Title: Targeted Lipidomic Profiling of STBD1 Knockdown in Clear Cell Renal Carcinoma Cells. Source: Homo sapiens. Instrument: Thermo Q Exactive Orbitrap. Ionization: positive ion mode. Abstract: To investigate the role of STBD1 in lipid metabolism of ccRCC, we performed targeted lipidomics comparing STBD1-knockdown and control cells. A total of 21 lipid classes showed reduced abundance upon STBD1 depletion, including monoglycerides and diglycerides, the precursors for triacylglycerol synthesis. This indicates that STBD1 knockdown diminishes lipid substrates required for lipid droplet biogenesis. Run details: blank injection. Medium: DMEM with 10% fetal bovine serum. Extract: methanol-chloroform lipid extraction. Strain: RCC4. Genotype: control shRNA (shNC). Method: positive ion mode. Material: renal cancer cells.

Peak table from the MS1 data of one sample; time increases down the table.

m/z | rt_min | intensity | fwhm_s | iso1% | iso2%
990.4875 | 7.92 | 4.6e4 | 11 | 54 | -
474.2853 | 7.92 | 4.4e4 | 24 | - | -
691.5754 | 7.92 | 3.2e4 | 8 | - | -
863.4612 | 7.92 | 2.8e4 | 6 | - | -
980.4571 | 7.92 | 2.6e4 | 8 | - | -
556.5305 | 7.92 | 2.5e4 | 8 | - | -
884.4933 | 7.92 | 2.0e4 | 11 | - | -
626.5143 | 7.92 | 1.8e4 | 8 | - | -
355.2477 | 7.92 | 1.8e4 | 16 | - | -
474.2687 | 7.92 | 1.8e4 | 13 | - | -
372.3471 | 7.92 | 1.7e4 | 13 | - | -
651.5349 | 7.94 | 3.5e5 | 7 | 44 | -
1215.7695 | 7.94 | 2.5e5 | 8 | 80 | 34
1210.8141 | 7.94 | 2.1e5 | 8 | 75 | -
526.5197 | 7.94 | 1.8e5 | 8 | 37 | -
928.5916 | 7.94 | 1.6e5 | 7 | 49 | 17
911.5648 | 7.94 | 1.2e5 | 7 | - | -
933.5465 | 7.94 | 1.1e5 | 7 | 58 | 20
1238.8339 | 7.94 | 8.9e4 | 7 | - | -
794.5708 | 7.94 | 6.2e4 | 12 | - | -
955.5289 | 7.94 | 5.5e4 | 8 | 70 | -
718.5845 | 7.94 | 4.8e4 | 8 | - | -
812.5415 | 7.94 | 3.0e4 | 10 | - | -
228.1048 | 7.94 | 2.7e4 | 26 | - | -
297.2059 | 7.94 | 2.1e4 | 15 | - | -
296.2303 | 7.94 | 1.7e4 | 42 | - | -
1231.7433 | 7.97 | 1.5e5 | 7 | 82 | 35
551.5039 | 7.97 | 1.2e5 | 10 | 42 | -
684.2033 | 7.97 | 2.4e4 | 89 | - | -
833.5161 | 8.00 | 4.3e4 | 7 | 63 | -
909.5469 | 8.03 | 3.8e4 | 7 | - | -
636.4962 | 8.08 | 3.3e5 | 9 | - | -
775.5480 | 8.08 | 2.8e5 | 8 | - | -
739.5265 | 8.08 | 2.4e5 | 8 | - | -
881.5118 | 8.08 | 1.6e5 | 11 | - | -
755.5567 | 8.11 | 2.8e5 | 9 | - | -
783.5161 | 8.11 | 2.0e5 | 8 | - | -
753.6131 | 8.11 | 1.9e5 | 12 | - | -
615.5346 | 8.11 | 1.5e5 | 6 | - | -
282.2787 | 8.11 | 1.2e5 | 20 | - | -
